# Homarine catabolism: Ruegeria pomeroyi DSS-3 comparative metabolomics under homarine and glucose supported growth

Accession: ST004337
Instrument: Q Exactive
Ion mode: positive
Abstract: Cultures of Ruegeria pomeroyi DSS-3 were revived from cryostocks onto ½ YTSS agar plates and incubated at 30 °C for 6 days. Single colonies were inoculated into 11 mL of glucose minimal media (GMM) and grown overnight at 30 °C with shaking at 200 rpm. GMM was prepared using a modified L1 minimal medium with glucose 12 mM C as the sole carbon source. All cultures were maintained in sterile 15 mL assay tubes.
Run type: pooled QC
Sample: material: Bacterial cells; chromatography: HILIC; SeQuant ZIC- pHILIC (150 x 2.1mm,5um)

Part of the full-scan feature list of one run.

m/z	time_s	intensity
182.970	743	1.5e4
86.061	744	1.1e5
172.024	744	1.5e4
228.949	745	1.6e4
190.057	745	1.4e4
206.967	746	3.7e4
267.029	746	2.0e4
358.996	746	1.9e4
268.970	746	1.5e4
251.052	746	1.4e4
212.975	747	5.1e4
235.092	747	5.1e4
232.019	748	1.9e4
299.121	750	8.8e4
108.058	750	1.5e4
321.103	751	3.4e4
356.880	752	5.4e4
338.870	752	1.5e4
401.887	754	1.5e4
93.045	757	2.4e4
180.087	757	2.1e4
125.038	758	5.0e4
417.125	759	1.6e4
477.103	759	1.4e4
84.912	760	1.9e4
399.144	761	1.0e5
371.187	761	4.3e4
379.150	761	2.6e4
433.103	761	1.6e4
393.120	762	8.8e4
461.128	762	5.8e4
483.110	762	2.9e4
588.233	762	1.7e4
434.137	763	3.0e4
418.159	763	2.4e4
399.128	764	7.0e4
731.302	764	2.4e4
435.104	765	1.5e4
428.037	766	2.6e4
106.053	766	1.9e4
60.067	767	2.9e4
291.119	768	1.4e4
131.118	769	1.4e4
324.059	770	2.5e4
358.877	770	1.5e4
138.091	773	6.1e4
240.967	773	1.5e4
178.993	774	1.1e5
200.975	774	3.4e4
278.995	775	4.1e4
294.877	775	2.6e4
274.894	776	1.4e4
485.120	777	1.7e4
506.099	779	2.8e4
484.117	780	7.6e4
353.905	781	1.8e4
106.053	782	1.7e4
198.965	783	2.4e4
375.887	785	1.6e4
240.918	787	3.7e4
416.862	787	1.5e4
218.936	788	7.9e4
112.062	788	5.2e4
300.977	788	5.1e4
399.891	788	2.3e4
219.005	788	1.4e4
277.098	789	2.5e4
60.067	789	2.2e4
280.900	789	1.9e4
120.056	789	1.9e4
140.959	790	5.4e4
163.033	790	3.8e4
279.903	790	1.9e4
234.910	790	1.8e4
427.095	790	1.7e4
313.029	791	1.7e4
259.950	791	1.5e4
101.071	793	9.6e4
322.910	793	1.7e4
378.862	794	2.3e4
300.885	795	4.1e4
140.021	795	3.3e4
156.102	795	2.4e4
136.950	795	2.3e4
278.903	796	1.1e5
138.091	796	6.3e4
158.081	796	1.5e4
78.956	797	5.3e4
299.943	797	4.8e4
315.920	797	3.1e4
250.892	797	1.9e4
380.858	797	1.5e4
275.928	798	2.4e4
106.972	798	1.5e4
168.946	799	5.9e4
234.918	799	5.0e4
202.922	800	5.5e4
298.909	800	2.9e4
198.950	800	2.3e4
160.901	801	2.1e4
258.916	801	1.6e4
268.893	802	2.2e4
140.037	803	1.9e4
146.926	803	1.6e4
218.896	805	1.8e4
181.048	806	2.3e4
107.967	806	1.6e4
364.881	806	1.3e4
197.009	807	2.4e4
184.920	807	2.0e4
203.956	808	5.9e4
197.122	808	2.2e4
143.048	810	1.6e4
157.042	811	2.1e4
391.032	812	7.6e4
469.010	812	2.0e4
316.954	812	1.9e4
161.999	812	1.6e4
368.053	812	1.5e4
413.014	813	2.5e4
447.028	813	2.1e4
75.056	814	1.1e5
186.944	815	5.4e4
96.958	815	3.1e4
140.037	815	1.6e4
124.041	816	5.1e4
162.929	816	4.9e4
217.970	816	4.2e4
143.011	816	2.2e4
180.102	816	1.4e4
122.007	817	6.5e4
305.001	817	2.3e4
360.996	817	1.9e4
165.071	818	2.9e4
299.085	818	2.2e4
127.039	818	1.8e4
277.104	819	5.5e4
283.019	819	5.4e4
261.037	819	2.1e4
225.016	819	2.0e4
278.064	820	2.4e4
178.903	820	1.4e4
98.985	821	2.3e4
108.058	821	1.5e4
220.925	821	1.5e4
120.972	822	3.9e4
106.053	822	2.0e4
111.067	823	4.2e4
86.097	823	4.2e4
259.147	823	2.7e4
98.097	823	2.0e4
142.123	823	2.0e4
375.116	823	1.7e4
108.056	823	1.6e4
139.061	823	1.5e4
140.011	823	1.4e4
96.045	824	1.2e5
96.056	824	1.1e5
97.040	824	7.8e4
120.056	824	7.0e4
212.074	824	6.9e4
85.051	824	5.7e4
107.061	824	5.6e4
252.045	824	5.3e4
111.056	824	5.1e4
84.056	824	5.0e4
198.185	824	3.7e4
137.057	824	3.5e4
226.053	824	3.2e4
138.066	824	3.0e4
144.081	824	2.1e4
84.081	824	2.0e4
120.081	824	1.8e4
106.066	824	1.8e4
216.095	824	1.7e4
85.040	824	1.6e4
121.076	824	1.6e4
147.984	824	1.5e4
151.087	824	1.5e4
122.060	824	1.5e4
142.948	825	2.1e4
139.050	825	1.9e4
570.999	825	1.9e4
175.054	825	1.4e4
236.072	826	5.7e4
134.097	826	1.6e4
164.107	826	1.4e4
272.143	827	3.7e4
277.097	827	3.2e4
167.013	827	1.9e4
230.248	827	1.4e4
180.102	827	1.4e4
188.128	828	1.5e4
126.078	828	1.4e4
115.123	829	4.4e4
117.114	829	1.5e4
340.081	830	3.1e4
379.899	830	1.4e4
180.894	830	8.2e4
223.945	830	4.1e4
239.923	830	4.0e4
204.913	830	4.0e4
338.885	830	2.2e4
222.911	830	1.9e4
205.947	830	1.7e4
140.037	830	1.7e4
86.061	832	1.0e5
224.979	832	6.4e4
240.957	832	5.6e4
220.887	832	2.1e4
306.852	832	1.7e4
354.026	832	1.5e4
339.264	832	1.5e4
303.902	832	1.4e4
284.870	832	4.9e4
300.844	832	2.1e4
319.879	832	1.7e4
126.091	832	1.4e4
278.862	833	8.7e4
382.837	833	5.7e4
398.811	833	3.0e4
281.983	833	2.5e4
144.934	833	1.8e4
224.992	833	1.7e4
404.819	833	1.6e4
335.910	833	1.5e4
158.912	834	6.4e4
338.924	834	4.0e4
170.118	834	3.8e4
322.946	834	3.7e4
340.865	834	3.7e4
377.882	834	3.3e4
84.058	834	2.7e4
270.148	834	2.6e4
401.869	834	2.4e4
417.846	834	2.3e4
460.814	834	2.0e4
261.942	834	1.8e4
273.906	834	1.8e4
475.836	834	1.8e4
502.787	834	1.8e4
497.831	834	1.5e4
266.006	834	1.4e4
138.091	835	6.6e4
240.906	835	2.5e4
492.876	835	2.0e4
234.185	835	2.0e4
236.890	835	1.8e4
303.914	835	1.7e4
176.962	835	1.4e4
257.932	836	1.1e5
220.916	836	6.8e4
396.914	836	3.2e4
412.891	836	2.7e4
264.884	836	2.6e4
297.897	836	2.3e4
256.166	836	1.7e4
166.050	836	1.6e4
455.859	836	1.4e4
75.100	837	6.2e4
372.926	837	5.1e4
717.907	837	2.3e4
607.869	837	1.9e4
450.904	837	1.6e4
491.813	837	1.5e4
722.863	837	1.5e4
191.111	837	1.5e4
140.107	837	1.5e4
119.083	837	1.5e4
330.954	837	1.4e4
73.077	838	8.9e4
69.045	838	8.3e4
156.991	838	7.8e4
102.067	838	6.2e4
103.087	838	6.1e4
85.077	838	6.0e4
117.066	838	5.6e4
147.076	838	5.5e4
89.071	838	5.2e4
111.092	838	5.0e4
126.103	838	4.4e4
115.087	838	4.1e4
117.102	838	4.0e4
129.102	838	2.9e4
470.881	838	2.5e4
100.087	838	2.5e4
131.082	838	2.3e4
99.092	838	2.0e4
486.858	838	1.9e4
127.050	838	1.6e4
602.914	839	3.6e4
154.086	839	1.6e4
112.040	839	1.5e4
159.030	839	1.4e4
141.000	840	9.5e4
487.921	840	3.1e4
240.142	840	2.7e4
172.097	840	1.5e4
242.223	840	1.4e4
832.901	840	1.3e4
711.127	841	5.3e4
191.103	841	3.8e4
186.956	842	2.0e4
445.948	842	1.9e4
277.103	843	1.0e5
669.079	843	6.5e4
492.324	843	2.7e4
367.971	844	5.6e4
674.073	844	2.8e4
256.263	844	2.7e4
259.092	844	1.7e4
599.955	844	1.4e4
307.083	845	3.0e4
712.128	845	1.6e4
290.072	845	1.5e4
339.345	846	6.0e4
114.055	846	1.6e4
121.029	846	1.4e4
152.082	847	1.5e4
218.212	847	1.3e4
154.123	848	1.8e4
221.008	849	2.4e4
767.046	849	1.7e4
355.368	850	1.7e4
186.185	850	1.4e4
235.951	851	3.2e4
580.920	851	1.7e4
254.973	851	1.5e4
138.091	852	6.9e4
232.991	852	4.5e4
880.488	852	4.3e4
824.989	852	3.9e4
391.958	852	3.7e4
276.964	852	3.7e4
249.020	852	3.5e4
250.026	852	3.0e4
153.957	852	2.5e4
236.985	852	2.1e4
182.118	852	1.4e4
243.207	852	1.4e4
218.975	853	6.7e4
365.011	853	5.2e4
135.032	853	4.1e4
116.002	853	2.9e4
211.005	853	1.4e4
350.932	853	1.4e4
202.997	854	7.0e4
292.942	854	5.6e4
575.977	854	4.2e4
465.925	854	4.1e4
460.983	854	3.7e4
366.909	854	3.6e4
481.903	854	3.2e4
134.025	854	2.8e4
407.936	854	2.5e4
825.468	854	2.3e4
596.897	854	2.1e4
768.970	854	1.4e4
290.962	854	1.4e4
822.991	855	1.1e5
333.968	855	4.9e4
179.010	855	4.8e4
134.027	855	3.3e4
317.991	855	3.2e4
245.025	855	2.9e4
262.034	855	2.0e4
345.989	855	1.6e4
101.060	855	1.5e4
364.014	855	1.5e4
268.951	855	1.4e4
192.175	855	1.4e4
101.035	855	1.4e4
882.485	855	1.4e4
360.180	855	1.4e4
766.493	856	3.7e4
765.494	856	3.6e4
210.058	856	3.2e4
650.501	856	3.0e4
278.012	856	2.1e4
167.107	856	1.7e4
246.021	857	3.2e4
826.467	858	1.6e4
882.965	858	1.6e4
343.154	858	1.6e4
256.227	859	1.8e4
827.947	860	2.8e4
597.959	861	5.6e4
712.953	861	5.1e4
695.914	861	1.6e4
482.965	862	5.1e4
602.914	862	3.1e4
248.076	862	2.7e4
714.949	862	1.4e4
487.920	863	3.7e4
717.907	863	2.7e4
722.863	863	1.5e4
372.926	864	4.3e4
470.881	864	3.0e4
486.858	864	2.2e4
273.906	864	2.1e4
